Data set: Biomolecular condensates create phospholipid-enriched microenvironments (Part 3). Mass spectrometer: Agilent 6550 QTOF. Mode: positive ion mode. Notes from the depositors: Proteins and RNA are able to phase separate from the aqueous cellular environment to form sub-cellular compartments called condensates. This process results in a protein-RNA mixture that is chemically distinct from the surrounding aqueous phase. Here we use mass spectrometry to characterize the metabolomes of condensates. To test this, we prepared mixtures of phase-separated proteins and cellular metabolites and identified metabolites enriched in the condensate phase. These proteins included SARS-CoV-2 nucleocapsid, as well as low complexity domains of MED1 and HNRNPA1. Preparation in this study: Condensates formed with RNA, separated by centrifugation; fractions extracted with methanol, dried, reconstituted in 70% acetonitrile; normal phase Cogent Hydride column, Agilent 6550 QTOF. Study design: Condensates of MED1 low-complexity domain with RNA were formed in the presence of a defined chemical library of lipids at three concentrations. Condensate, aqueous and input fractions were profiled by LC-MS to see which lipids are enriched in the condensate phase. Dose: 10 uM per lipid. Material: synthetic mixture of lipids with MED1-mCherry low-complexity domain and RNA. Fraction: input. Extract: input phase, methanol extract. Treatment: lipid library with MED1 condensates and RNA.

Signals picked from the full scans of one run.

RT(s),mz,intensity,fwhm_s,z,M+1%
1098,142.955,2.1e3,19,-,-
1099,266.915,3.5e3,82,-,-
1099,321.204,3.4e3,109,-,-
1099,339.327,2.5e3,19,-,-
1099,392.288,2.4e3,32,-,-
1099,427.387,2.1e3,10,-,-
1100,81.031,1.8e4,123,-,-
1100,261.111,9.5e3,127,-,-
1100,140.069,8.8e3,81,-,-
1100,333.277,3.0e3,36,-,-
1100,379.282,2.4e3,42,-,-
1100,354.234,2.4e3,9,-,-
1100,377.265,2.1e3,10,-,-
1101,300.886,7.0e3,102,-,-
1101,679.419,2.7e3,101,-,-
1101,753.078,2.0e3,25,-,-
1101,409.271,1.9e3,13,-,-
1102,695.099,2.1e4,148,-,-
1102,393.298,7.5e3,133,-,-
1102,345.168,4.6e3,113,-,-
1102,127.077,2.9e3,33,-,-
1102,296.204,2.2e3,13,-,-
1102,259.164,2.2e3,9,-,-
1102,210.964,2.0e3,16,-,-
1103,279.200,9.6e3,178,1,22
1103,239.128,5.7e3,133,-,-
1103,221.149,4.7e3,103,-,-
1103,363.286,3.1e3,112,-,-
1103,254.935,2.2e3,55,-,-
1103,250.184,2.2e3,5,-,-
1104,307.224,7.3e3,75,-,-
1104,235.131,5.5e3,129,-,-
1104,363.253,4.6e3,129,-,-
1104,148.117,2.3e3,9,-,-
1105,289.142,3.9e3,106,-,-
1105,237.184,2.8e3,55,-,-
1105,284.228,2.2e3,9,-,-
1105,339.290,2.0e3,7,-,-
1105,401.212,1.9e3,5,-,-
1106,297.241,6.3e3,135,-,-
1106,265.142,5.0e3,122,-,-
1106,243.937,3.8e3,81,-,-
1106,305.209,3.5e3,112,-,-
1106,687.132,3.3e3,116,-,-
1106,709.114,2.9e3,109,-,-
1106,314.271,2.8e3,34,-,-
1106,349.060,2.5e3,69,-,-
1106,390.976,2.2e3,9,-,-
1106,288.944,2.2e3,21,-,-
1106,246.170,2.2e3,10,-,-
1106,239.089,1.9e3,8,-,-
1106,216.161,1.8e3,9,-,-
1107,321.240,6.0e3,124,-,-
1107,263.165,5.3e3,93,-,-
1107,357.308,2.9e3,14,-,-
1107,305.170,2.9e3,35,-,-
1107,183.138,2.8e3,18,-,-
1107,219.138,2.4e3,9,-,-
1107,429.328,2.0e3,7,-,-
1107,401.264,1.9e3,8,-,-
1107,331.262,1.8e3,12,-,-
1108,223.095,6.9e3,106,-,-
1108,696.102,5.7e3,126,-,-
1108,311.204,4.8e3,12,-,-
1108,294.952,3.1e3,39,-,-
1108,252.161,2.6e3,43,-,-
1108,273.209,2.5e3,21,-,-
1108,296.207,2.5e3,20,-,-
1108,308.190,1.9e3,9,-,-
1108,298.210,1.8e3,7,-,-
1109,258.949,6.5e3,98,-,-
1109,355.325,3.0e3,5,-,-
1109,441.403,2.4e3,11,-,-
1109,143.081,2.3e3,12,-,-
1109,369.345,2.2e3,8,-,-
1109,272.967,1.9e3,10,-,-
1110,209.079,7.8e3,111,-,-
1110,275.175,6.7e3,144,-,-
1110,305.246,4.5e3,112,-,-
1110,195.101,4.5e3,73,-,-
1110,273.180,3.2e3,44,-,-
1110,247.131,2.6e3,17,-,-
1110,287.226,2.4e3,14,-,-
1110,171.103,2.4e3,10,-,-
1110,260.185,2.3e3,28,-,-
1110,245.933,2.1e3,35,-,-
1110,241.142,1.8e3,10,-,-
1111,292.919,3.8e3,95,-,-
1111,325.273,3.7e3,123,-,-
1111,255.122,2.9e3,90,-,-
1111,207.136,2.2e3,16,-,-
1111,240.962,1.8e3,14,-,-
1112,106.086,2.7e4,32,-,-
1112,299.244,5.1e3,16,-,-
1112,249.147,4.2e3,66,-,-
1112,197.117,2.8e3,58,-,-
1112,141.065,2.8e3,31,-,-
1112,413.373,2.6e3,37,-,-
1112,371.200,2.4e3,6,-,-
1112,297.206,2.3e3,21,-,-
1112,292.230,2.1e3,11,-,-
1112,397.378,2.0e3,7,-,-
1112,419.241,1.9e3,10,-,-
1112,345.203,1.8e3,11,-,-
1112,383.030,1.7e3,8,-,-
1113,301.213,6.0e3,103,-,-
1113,281.137,4.5e3,125,-,-
1113,353.261,4.4e3,10,-,-
1113,291.194,4.4e3,120,-,-
1113,365.265,3.7e3,43,-,-
1113,343.229,3.1e3,29,-,-
1113,280.162,3.0e3,115,-,-
1114,267.158,4.9e3,127,-,-
1114,365.095,2.9e3,27,-,-
1114,169.123,2.8e3,32,-,-
1114,139.122,2.6e3,6,-,-
1114,330.261,2.2e3,8,-,-
1114,323.257,2.1e3,12,-,-
1115,176.140,1.2e4,162,-,-
1115,319.225,3.5e3,110,-,-
1115,226.191,3.4e3,119,-,-
1115,339.039,3.1e3,116,-,-
1115,314.266,2.8e3,5,-,-
1115,377.303,2.5e3,96,-,-
1115,270.250,2.3e3,11,-,-
1116,313.244,7.1e3,151,-,-
1116,208.134,3.4e3,48,-,-
1116,281.209,3.0e3,72,-,-
1116,219.175,2.7e3,58,-,-
1116,309.239,2.6e3,59,-,-
1116,387.323,2.5e3,35,-,-
1116,250.183,2.1e3,9,-,-
1117,244.934,1.3e4,113,-,-
1117,225.132,5.8e3,31,-,-
1117,343.291,3.3e3,12,-,-
1117,102.091,3.2e3,36,-,-
1117,154.049,2.8e3,33,-,-
1117,339.290,2.3e3,5,-,-
1118,352.256,1.2e4,125,-,-
1118,309.205,8.6e3,160,-,-
1118,373.308,3.3e3,40,-,-
1118,375.287,2.2e3,8,-,-
1118,244.194,2.0e3,9,-,-
1118,241.105,1.8e3,9,-,-
1118,361.307,1.8e3,10,-,-
1119,271.199,4.4e3,58,-,-
1119,363.179,4.1e3,107,-,-
1119,258.209,2.5e3,17,-,-
1119,171.103,2.2e3,15,-,-
1119,246.171,2.1e3,5,-,-
1119,193.085,2.0e3,11,-,-
1119,242.219,2.0e3,14,-,-
1119,261.242,1.8e3,9,-,-
1120,265.179,6.3e3,129,-,-
1120,211.095,3.7e3,85,-,-
1120,183.101,3.0e3,32,-,-
1120,212.175,3.0e3,40,-,-
1120,342.301,2.8e3,18,-,-
1120,331.025,2.5e3,20,-,-
1120,107.088,2.3e3,11,-,-
1121,251.162,5.9e3,125,-,-
1121,253.142,4.8e3,123,-,-
1121,225.110,3.8e3,94,-,-
1121,318.915,3.5e3,50,-,-
1121,300.254,3.2e3,18,-,-
1121,339.231,3.0e3,10,-,-
1121,401.209,2.6e3,25,-,-
1121,427.387,2.3e3,25,-,-
1121,346.970,2.0e3,15,-,-
1121,289.177,1.9e3,7,-,-
1121,273.221,1.9e3,16,-,-
1121,252.127,1.7e3,4,-,-
1121,345.202,1.5e3,8,-,-
1122,257.183,2.9e3,19,-,-
1122,183.138,2.8e3,11,-,-
1122,339.327,2.1e3,8,-,-
1122,363.322,1.8e3,18,-,-
1123,349.198,7.0e3,133,-,-
1123,237.145,5.8e3,134,-,-
1123,255.158,4.2e3,104,-,-
1123,383.358,2.9e3,56,-,-
1123,267.231,2.8e3,51,-,-
1123,349.306,2.0e3,12,-,-
1124,213.149,4.4e3,70,-,-
1124,243.162,2.9e3,6,-,-
1124,227.089,2.9e3,11,-,-
1124,239.090,2.5e3,13,-,-
1124,312.190,2.1e3,15,-,-
1125,333.171,1.0e4,49,-,-
1125,160.133,4.1e3,17,-,-
1125,331.187,3.7e3,114,-,-
1125,425.372,3.2e3,114,-,-
1125,218.140,2.8e3,46,-,-
1125,65.019,2.6e3,17,-,-
1125,143.081,2.5e3,18,-,-
1125,193.123,2.0e3,13,-,-
1126,357.311,3.5e3,49,-,-
1126,399.356,3.0e3,39,-,-
1126,296.210,2.8e3,17,-,-
1126,443.344,2.8e3,15,-,-
1126,197.080,2.3e3,25,-,-
1126,409.271,2.0e3,9,-,-
1126,196.141,1.7e3,7,-,-
1127,312.227,3.9e3,37,-,-
1127,371.199,2.8e3,12,-,-
1127,280.196,2.6e3,13,-,-
1127,274.274,2.4e3,22,-,-
1127,276.159,2.3e3,23,-,-
1127,429.328,2.1e3,5,-,-
1127,214.187,1.8e3,10,-,-
1128,343.293,4.0e3,47,-,-
1128,421.332,4.0e3,89,-,-
1128,181.122,2.9e3,67,-,-
1128,296.107,2.5e3,29,-,-
1128,350.242,2.4e3,22,-,-
1128,246.170,2.2e3,7,-,-
1128,266.179,2.0e3,12,-,-
1129,278.904,9.9e3,117,-,-
1129,391.285,7.6e3,162,-,-
1129,264.197,6.1e3,77,-,-
1129,185.156,5.6e3,96,-,-
1129,357.204,4.5e3,82,-,-
1129,205.086,4.3e3,76,-,-
1129,311.294,3.4e3,124,-,-
1129,372.317,2.8e3,6,-,-
1129,415.316,2.5e3,41,-,-
1129,260.184,2.3e3,6,-,-
1129,309.279,2.0e3,11,-,-
1129,336.078,2.0e3,5,-,-
1130,236.167,4.3e3,106,-,-
1130,354.237,3.9e3,48,-,-
1130,209.190,3.7e3,75,-,-
1130,311.257,3.5e3,122,-,-
1130,365.266,3.2e3,12,-,-
1130,232.155,3.2e3,115,-,-
1130,331.262,2.5e3,13,-,-
1130,348.909,2.2e3,19,-,-
1130,349.018,2.0e3,10,-,-
1130,183.065,1.8e3,9,-,-
1131,143.118,8.1e3,82,-,-
1131,211.133,3.1e3,54,-,-
1131,201.112,3.0e3,30,-,-
1131,225.185,2.5e3,40,-,-
1131,272.225,2.2e3,24,-,-
1132,235.170,7.3e3,138,-,-
1132,323.186,6.7e3,146,-,-
1132,223.131,5.0e3,117,-,-
1132,321.315,4.8e3,92,-,-
1132,259.192,3.5e3,32,-,-
1132,181.085,3.5e3,39,-,-
1132,102.055,3.2e3,28,-,-
1132,197.154,3.0e3,117,-,-
1132,357.238,2.4e3,24,-,-
1132,401.264,2.3e3,17,-,-
1133,279.160,1.4e4,414,-,-
1133,119.087,1.1e4,77,-,-
1133,209.117,7.5e3,142,-,-
1133,255.195,4.9e3,87,-,-
1133,359.183,3.3e3,8,-,-
1133,249.221,2.9e3,47,-,-
1133,297.208,2.8e3,18,-,-
1134,122.097,9.9e3,162,-,-
1134,225.131,6.2e3,26,-,-
1134,252.241,3.6e3,42,-,-
1134,129.066,3.4e3,34,-,-
1134,267.195,3.4e3,55,-,-
1134,183.138,3.1e3,8,-,-
1134,222.148,3.1e3,74,-,-
1134,137.060,2.9e3,35,-,-
1135,198.160,7.2e3,97,-,-
1135,355.294,6.8e3,126,-,-
1135,383.326,6.0e3,133,-,-
1135,225.146,4.9e3,31,-,-
1135,215.173,4.5e3,12,-,-
1135,185.118,4.3e3,58,-,-
1135,195.065,4.2e3,74,-,-
1135,163.076,4.1e3,54,-,-
1135,149.060,3.7e3,28,-,-
1135,377.217,3.7e3,60,-,-
1135,325.310,2.9e3,47,-,-
1135,253.216,2.8e3,50,-,-
1135,450.341,2.7e3,66,-,-
1135,439.389,2.6e3,7,-,-
1136,367.223,5.7e3,50,-,-
1136,88.076,3.7e3,41,-,-
1136,385.341,3.4e3,118,-,-
1136,387.285,3.4e3,43,-,-
1136,203.106,3.3e3,50,-,-
1136,263.163,3.2e3,13,-,-
1136,358.223,3.1e3,55,-,-
1136,253.180,2.5e3,29,-,-
1137,392.289,3.1e3,30,-,-
1137,190.108,2.8e3,21,-,-
1138,241.216,1.0e4,329,-,-
1138,285.242,5.8e3,135,-,-
1138,397.342,4.1e3,106,-,-
1139,111.091,4.2e3,48,-,-
1139,415.244,3.9e3,40,-,-
1140,223.206,8.8e3,179,-,-
1140,371.319,7.5e3,148,-,-
1140,395.255,5.7e3,35,-,-
1140,238.146,4.0e3,121,-,-
1141,381.240,5.7e3,136,-,-
1141,243.195,4.1e3,84,-,-
1141,312.223,3.7e3,7,-,-
1142,327.260,6.8e3,88,-,-
1142,923.013,4.7e3,127,-,-
1142,239.163,4.2e3,124,-,-
1143,311.195,7.0e3,23,-,-
1143,327.257,6.7e3,8,-,-
1143,204.123,4.8e3,62,-,-
1143,95.086,4.6e3,23,-,-
1144,344.115,1.7e4,89,-,-
1145,251.237,1.8e4,324,-,-
1145,385.236,6.6e3,128,-,-
1145,385.132,4.8e3,77,-,-
1146,237.222,8.7e3,173,-,-
1146,313.144,4.8e3,131,-,-
1147,327.079,4.8e3,41,-,-
1148,311.185,6.7e3,8,-,-
1149,328.112,1.1e4,84,-,-
1150,177.087,1.2e4,143,-,-
1151,413.284,1.2e4,136,-,-
1156,278.195,3.0e4,463,-,-
1157,407.073,5.7e3,26,-,-
1160,353.235,1.1e4,336,-,-
1160,269.248,9.4e3,69,-,-
1160,171.137,6.9e3,63,-,-
1161,399.250,7.1e3,81,-,-
1162,370.255,7.5e3,13,-,-
1163,449.338,8.8e3,88,-,-
1167,255.232,8.6e3,183,-,-
1171,213.185,1.1e4,186,-,-
1177,121.051,1.2e4,335,-,-
1179,189.087,1.1e4,106,-,-
1182,326.204,9.3e3,92,-,-
1184,367.172,7.8e3,22,-,-
1185,310.121,8.7e3,5,-,-
1187,393.058,9.3e3,60,-,-
1195,269.248,8.3e3,9,-,-
1196,318.088,1.6e4,100,-,-
1203,255.232,7.6e3,6,-,-
1208,261.109,7.5e3,36,-,-
1209,449.338,8.3e3,88,-,-
1212,371.076,8.9e3,79,-,-
1217,352.256,7.3e3,46,-,-
1219,237.222,7.5e3,35,-,-
1224,336.236,6.7e3,11,-,-
1225,391.285,6.0e3,18,-,-
1229,247.093,1.3e4,196,-,-
1229,385.091,9.1e3,118,-,-
1232,296.106,1.2e4,162,-,-
1233,473.265,5.9e3,9,-,-
1236,129.102,8.3e3,67,-,-
1238,199.169,7.7e3,37,-,-
1238,119.089,7.2e3,27,-,-
1239,311.189,7.1e3,31,-,-
1243,370.251,7.6e3,62,-,-
1245,255.232,8.8e3,56,-,-
1253,223.206,6.9e3,8,-,-
1254,261.109,6.7e3,8,-,-
1260,413.288,6.8e3,15,-,-
1262,122.096,9.4e3,57,-,-
1262,236.096,7.5e3,11,-,-
1262,318.087,7.1e3,11,-,-
1273,119.089,8.3e3,21,-,-
1275,184.144,8.6e3,51,-,-
1277,255.232,8.6e3,10,-,-
1281,353.156,2.5e4,161,-,-
1281,111.091,7.7e3,16,-,-
1282,122.097,8.3e3,15,-,-
1284,176.140,1.1e4,130,-,-
1287,309.207,8.8e3,93,-,-
1287,371.075,8.0e3,12,-,-
1288,367.172,1.9e4,301,-,-
1289,399.250,8.3e3,75,-,-
1291,315.984,7.9e3,19,-,-
1293,60.063,1.1e4,98,-,-
1294,255.232,8.6e3,11,-,-
1299,350.168,1.3e4,166,-,-
1303,227.201,9.9e3,326,-,-
1309,111.091,8.5e3,13,-,-
1311,213.185,9.9e3,141,-,-
1317,326.205,9.8e3,127,-,-
1323,132.066,3.0e4,322,-,-
1332,111.091,1.1e4,11,-,-
1340,353.234,9.9e3,23,-,-
1341,241.217,9.9e3,8,-,-
1343,121.051,9.5e3,20,-,-
1354,309.207,9.9e3,10,-,-
1356,513.946,1.6e4,154,-,-
1359,176.140,1.1e4,21,-,-
1361,384.258,1.5e4,338,-,-
1361,121.051,1.0e4,9,-,-
1365,213.185,9.7e3,6,-,-
1372,353.233,1.1e4,8,-,-
1375,227.200,1.1e4,40,-,-
1376,213.185,9.8e3,8,-,-
1381,314.985,2.3e4,128,-,-
1382,312.987,3.0e4,139,-,-
